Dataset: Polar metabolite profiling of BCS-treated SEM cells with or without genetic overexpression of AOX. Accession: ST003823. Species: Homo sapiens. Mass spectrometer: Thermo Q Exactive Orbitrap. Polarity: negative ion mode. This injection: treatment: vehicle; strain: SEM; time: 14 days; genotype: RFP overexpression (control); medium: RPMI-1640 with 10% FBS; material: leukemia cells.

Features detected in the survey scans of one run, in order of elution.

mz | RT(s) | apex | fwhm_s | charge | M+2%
128.968 | 705 | 7.7e4 | 11 | - | -
224.028 | 705 | 5.9e4 | 34 | - | -
137.941 | 705 | 5.6e4 | 41 | - | -
210.972 | 707 | 9.2e5 | 11 | - | -
200.965 | 707 | 3.4e5 | 12 | - | -
110.970 | 707 | 2.8e5 | 12 | - | -
321.008 | 707 | 2.6e5 | 10 | 1 | -
209.976 | 707 | 2.2e5 | 11 | - | -
617.957 | 707 | 9.7e4 | 9 | 1 | -
166.975 | 707 | 9.6e4 | 8 | - | -
312.943 | 707 | 9.6e4 | 8 | 1 | 27
432.986 | 707 | 9.6e4 | 9 | - | -
202.941 | 707 | 8.0e4 | 11 | - | -
198.954 | 707 | 7.6e4 | 32 | - | -
132.995 | 707 | 7.6e4 | 9 | - | -
298.917 | 708 | 2.2e5 | 6 | 1 | -
290.947 | 708 | 1.9e5 | 8 | 1 | 11
306.926 | 708 | 7.5e4 | 8 | - | -
220.940 | 708 | 9.5e5 | 9 | 1 | 4
287.953 | 708 | 3.6e5 | 10 | - | -
270.939 | 708 | 3.4e5 | 10 | - | -
366.927 | 708 | 2.6e5 | 11 | - | -
148.955 | 708 | 2.4e5 | 9 | - | -
273.006 | 708 | 2.1e5 | 11 | - | -
588.076 | 708 | 1.8e5 | 10 | 1 | -
289.949 | 708 | 1.7e5 | 9 | - | -
269.943 | 708 | 9.6e4 | 10 | - | -
88.991 | 708 | 8.4e4 | 8 | - | -
294.179 | 708 | 7.9e4 | 25 | - | -
88.985 | 708 | 7.7e4 | 6 | - | -
365.931 | 708 | 6.6e4 | 11 | - | -
215.056 | 708 | 5.8e4 | 14 | - | -
197.978 | 710 | 2.9e5 | 28 | - | -
108.004 | 710 | 2.2e5 | 9 | - | -
611.148 | 710 | 2.0e5 | 13 | 1 | 11
288.917 | 710 | 1.1e5 | 69 | - | -
614.152 | 710 | 6.9e4 | 13 | - | -
187.061 | 710 | 6.5e4 | 67 | - | -
182.964 | 710 | 6.2e4 | 115 | - | -
201.040 | 710 | 5.8e4 | 15 | - | -
144.945 | 710 | 5.6e4 | 12 | - | -
143.108 | 711 | 8.6e5 | 8 | - | -
89.024 | 711 | 8.0e5 | 14 | - | -
617.155 | 711 | 1.9e5 | 10 | 1 | -
281.015 | 711 | 1.4e5 | 20 | - | -
348.917 | 711 | 1.1e5 | 10 | - | -
299.044 | 711 | 8.1e4 | 132 | - | -
444.905 | 711 | 5.9e4 | 11 | - | -
308.073 | 711 | 5.6e4 | 9 | - | -
367.927 | 711 | 5.5e4 | 11 | - | -
452.082 | 712 | 8.5e4 | 8 | - | -
96.960 | 713 | 4.0e5 | 6 | - | -
257.981 | 713 | 1.2e5 | 4 | - | -
175.017 | 713 | 1.1e5 | 6 | - | -
309.964 | 713 | 6.3e4 | 8 | - | -
208.938 | 713 | 6.3e4 | 11 | - | -
123.999 | 714 | 1.4e6 | 8 | - | -
204.999 | 714 | 2.0e5 | 14 | - | -
116.983 | 714 | 1.3e5 | 26 | - | -
106.996 | 716 | 7.8e5 | 12 | - | -
138.971 | 716 | 2.6e5 | 6 | - | -
118.942 | 716 | 1.7e5 | 14 | - | -
408.047 | 716 | 1.5e5 | 10 | - | -
247.057 | 716 | 7.6e4 | 7 | - | -
317.936 | 716 | 6.5e4 | 11 | - | -
398.968 | 716 | 6.4e4 | 11 | - | -
409.043 | 717 | 4.8e5 | 14 | 1 | 7
261.073 | 717 | 8.5e4 | 11 | - | -
129.019 | 717 | 8.5e5 | 17 | - | -
216.909 | 717 | 2.7e5 | 11 | - | -
197.913 | 717 | 1.3e5 | 21 | - | -
125.995 | 717 | 7.2e4 | 52 | - | -
390.036 | 717 | 6.6e4 | 13 | - | -
194.928 | 719 | 5.6e5 | 8 | - | -
391.033 | 719 | 3.1e5 | 12 | 1 | -
108.004 | 719 | 2.9e5 | 8 | - | -
272.992 | 719 | 2.4e5 | 7 | - | -
252.915 | 719 | 1.1e5 | 5 | - | -
492.932 | 719 | 1.1e5 | 7 | - | -
174.938 | 719 | 1.1e5 | 9 | - | -
98.956 | 719 | 8.9e4 | 9 | - | -
602.898 | 719 | 7.8e4 | 6 | - | -
288.987 | 719 | 5.5e4 | 6 | - | -
186.005 | 720 | 2.1e5 | 14 | - | -
602.909 | 722 | 1.3e5 | 12 | - | -
365.037 | 722 | 7.1e5 | 11 | 1 | -
124.017 | 722 | 5.2e5 | 12 | 1 | -
463.004 | 722 | 2.7e5 | 8 | 1 | -
125.024 | 722 | 2.6e5 | 14 | - | -
442.017 | 722 | 2.4e5 | 14 | - | -
123.009 | 722 | 2.4e5 | 12 | - | -
381.048 | 722 | 2.2e5 | 10 | 1 | -
293.051 | 722 | 1.5e5 | 10 | 1 | -
197.915 | 722 | 1.2e5 | 6 | - | -
111.020 | 722 | 1.0e5 | 21 | - | -
142.014 | 722 | 8.5e4 | 14 | - | -
96.009 | 722 | 7.0e4 | 67 | - | -
397.967 | 722 | 5.8e4 | 18 | - | -
221.082 | 722 | 5.7e4 | 6 | - | -
504.930 | 723 | 8.5e5 | 15 | 1 | 15
